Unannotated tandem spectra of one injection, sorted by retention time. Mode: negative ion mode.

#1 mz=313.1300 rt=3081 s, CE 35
149.029: 49 / 151.014: 1000 / 177.146: 65 / 178.005: 143 / 190.062: 78 / 255.131: 70 / 267.180: 60 / 269.211: 163 / 294.996: 313 / 299.095: 32

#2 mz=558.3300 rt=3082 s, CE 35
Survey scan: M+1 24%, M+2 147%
397.445: 41 / 458.162: 51 / 475.044: 48 / 508.398: 1000 / 511.895: 147 / 514.108: 62 / 515.260: 38 / 522.132: 52 / 525.280: 36 / 540.132: 58

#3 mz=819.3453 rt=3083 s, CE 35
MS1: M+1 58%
326.122: 48 / 344.069: 66 / 535.191: 47 / 553.330: 1000 / 579.214: 64 / 610.281: 123 / 666.514: 121 / 758.325: 39 / 797.524: 64 / 801.481: 85

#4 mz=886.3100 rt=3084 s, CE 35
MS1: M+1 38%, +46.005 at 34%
306.230: 74 / 525.047: 205 / 597.159: 102 / 610.518: 82 / 613.312: 1000 / 636.389: 809 / 723.125: 285 / 757.273: 135 / 842.345: 111 / 868.088: 94

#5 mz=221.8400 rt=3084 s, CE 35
109.036: 126 / 113.103: 155 / 159.006: 139 / 178.120: 162 / 191.096: 163 / 193.134: 335 / 203.212: 372 / 203.982: 1000 / 205.056: 184 / 205.923: 322

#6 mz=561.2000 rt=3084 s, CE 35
273.922: 122 / 447.313: 157 / 508.681: 1000 / 509.513: 210 / 514.574: 120 / 517.113: 265 / 528.859: 141 / 542.667: 152 / 543.294: 167 / 544.039: 360

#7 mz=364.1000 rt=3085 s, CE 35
321.277: 12 / 326.138: 16 / 328.183: 1000 / 345.153: 13 / 346.071: 27 / 347.041: 18

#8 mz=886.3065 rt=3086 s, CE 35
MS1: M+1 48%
306.070: 40 / 525.208: 117 / 569.495: 81 / 592.169: 58 / 613.386: 1000 / 635.706: 58 / 636.442: 565 / 723.149: 203 / 757.183: 56 / 839.422: 42

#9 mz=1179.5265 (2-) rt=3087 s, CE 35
711.318: 234 / 1017.568: 81 / 1026.649: 241 / 1035.681: 95 / 1149.041: 88 / 1152.905: 345 / 1161.719: 1000 / 1162.905: 116 / 1593.429: 96 / 1612.725: 125

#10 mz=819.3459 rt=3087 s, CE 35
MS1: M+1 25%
491.411: 70 / 553.313: 1000 / 579.486: 36 / 610.265: 42 / 612.537: 46 / 682.498: 35 / 775.516: 68 / 782.726: 51 / 800.820: 35 / 810.548: 37

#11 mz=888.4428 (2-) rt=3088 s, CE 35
814.500: 190 / 815.114: 196 / 829.652: 427 / 836.576: 451 / 851.703: 1000 / 857.661: 112 / 864.750: 118 / 866.699: 463 / 873.384: 498 / 874.040: 331

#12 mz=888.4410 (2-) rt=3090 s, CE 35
814.817: 294 / 829.740: 448 / 836.709: 271 / 844.816: 77 / 851.698: 1000 / 857.769: 113 / 858.603: 64 / 864.749: 52 / 866.608: 400 / 873.684: 714

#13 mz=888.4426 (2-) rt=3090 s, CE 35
814.534: 469 / 829.525: 380 / 836.516: 382 / 842.455: 146 / 844.522: 122 / 851.531: 1000 / 857.358: 123 / 858.518: 92 / 866.441: 641 / 873.512: 922

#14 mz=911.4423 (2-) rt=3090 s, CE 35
306.116: 563 / 664.048: 941 / 676.388: 995 / 703.008: 934 / 793.393: 614 / 805.113: 511 / 821.104: 718 / 874.786: 1000 / 875.696: 627 / 880.199: 937

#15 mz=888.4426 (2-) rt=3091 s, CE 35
815.128: 656 / 829.880: 554 / 830.647: 266 / 836.948: 353 / 851.637: 406 / 852.261: 1000 / 857.851: 184 / 858.914: 205 / 867.163: 643 / 873.894: 992

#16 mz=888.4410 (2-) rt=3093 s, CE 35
814.537: 479 / 829.551: 474 / 836.537: 286 / 842.433: 114 / 844.557: 101 / 851.448: 1000 / 857.307: 87 / 858.522: 116 / 866.379: 422 / 873.427: 699

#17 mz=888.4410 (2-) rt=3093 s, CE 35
814.707: 693 / 829.713: 769 / 836.386: 420 / 837.102: 244 / 851.428: 1000 / 852.076: 541 / 866.460: 479 / 867.081: 254 / 873.463: 870 / 874.068: 475

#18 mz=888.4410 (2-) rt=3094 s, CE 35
815.202: 331 / 829.821: 385 / 836.866: 307 / 844.732: 191 / 851.823: 1000 / 852.487: 261 / 858.823: 182 / 866.388: 189 / 867.201: 433 / 873.792: 973

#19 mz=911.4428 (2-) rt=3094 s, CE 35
715.620: 1000 / 803.671: 374 / 823.576: 518 / 843.906: 420 / 858.266: 593 / 879.044: 415 / 880.111: 897 / 883.974: 382 / 890.728: 459 / 897.048: 699

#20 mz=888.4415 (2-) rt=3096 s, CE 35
814.538: 554 / 829.424: 541 / 836.510: 447 / 842.654: 78 / 844.451: 132 / 851.476: 957 / 857.683: 89 / 858.524: 106 / 866.515: 526 / 873.410: 1000

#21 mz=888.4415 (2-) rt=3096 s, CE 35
814.829: 308 / 815.484: 130 / 830.082: 492 / 836.925: 427 / 845.145: 134 / 851.833: 1000 / 852.556: 193 / 866.871: 520 / 873.816: 775 / 874.554: 182

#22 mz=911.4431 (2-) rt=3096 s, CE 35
449.394: 430 / 516.850: 334 / 794.152: 1000 / 795.043: 269 / 801.732: 296 / 821.775: 528 / 822.925: 214 / 863.643: 266 / 865.700: 408 / 879.454: 611

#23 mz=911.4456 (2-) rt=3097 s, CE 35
317.396: 403 / 615.810: 230 / 702.261: 463 / 720.701: 266 / 758.378: 252 / 772.819: 295 / 799.635: 416 / 805.558: 216 / 875.219: 578 / 893.455: 1000

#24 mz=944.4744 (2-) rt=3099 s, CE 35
841.589: 43 / 847.619: 43 / 856.440: 51 / 862.598: 40 / 899.587: 143 / 905.547: 63 / 914.538: 569 / 920.456: 209 / 929.548: 1000 / 1646.773: 47

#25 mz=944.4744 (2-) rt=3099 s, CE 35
847.739: 22 / 856.707: 38 / 862.592: 30 / 871.630: 79 / 899.701: 76 / 905.692: 80 / 914.780: 323 / 920.714: 125 / 929.675: 1000 / 1646.703: 22

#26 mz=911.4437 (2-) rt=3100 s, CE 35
255.295: 869 / 418.354: 708 / 473.354: 561 / 750.787: 1000 / 809.017: 793 / 821.362: 734 / 847.241: 984 / 854.168: 408 / 867.376: 536 / 873.217: 744

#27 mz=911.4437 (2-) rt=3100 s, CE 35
494.107: 227 / 562.877: 261 / 603.451: 217 / 722.782: 1000 / 817.538: 255 / 820.971: 217 / 837.077: 344 / 865.486: 261 / 867.393: 546 / 884.086: 375

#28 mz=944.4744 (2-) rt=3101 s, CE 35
856.788: 74 / 872.096: 63 / 900.097: 82 / 906.213: 93 / 914.859: 332 / 915.620: 94 / 920.422: 36 / 921.228: 142 / 929.862: 1000 / 930.557: 226

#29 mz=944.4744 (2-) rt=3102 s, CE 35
856.529: 79 / 871.445: 64 / 872.119: 74 / 899.748: 137 / 905.752: 124 / 914.720: 552 / 920.745: 285 / 926.781: 60 / 929.445: 1000 / 930.106: 735

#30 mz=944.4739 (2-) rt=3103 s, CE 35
841.511: 39 / 847.899: 33 / 856.543: 77 / 871.513: 89 / 899.556: 102 / 905.503: 52 / 914.471: 399 / 920.554: 170 / 929.477: 1000 / 1646.765: 51

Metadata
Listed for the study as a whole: food metagenome, blank sample
Mass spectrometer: LTQ-FT (Thermo Fisher Scientific)
This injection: organism: food metagenome; food: Pork sausage Vienna
Title: Untargeted metabolome analysis of foods using LC-MS (1)
Repository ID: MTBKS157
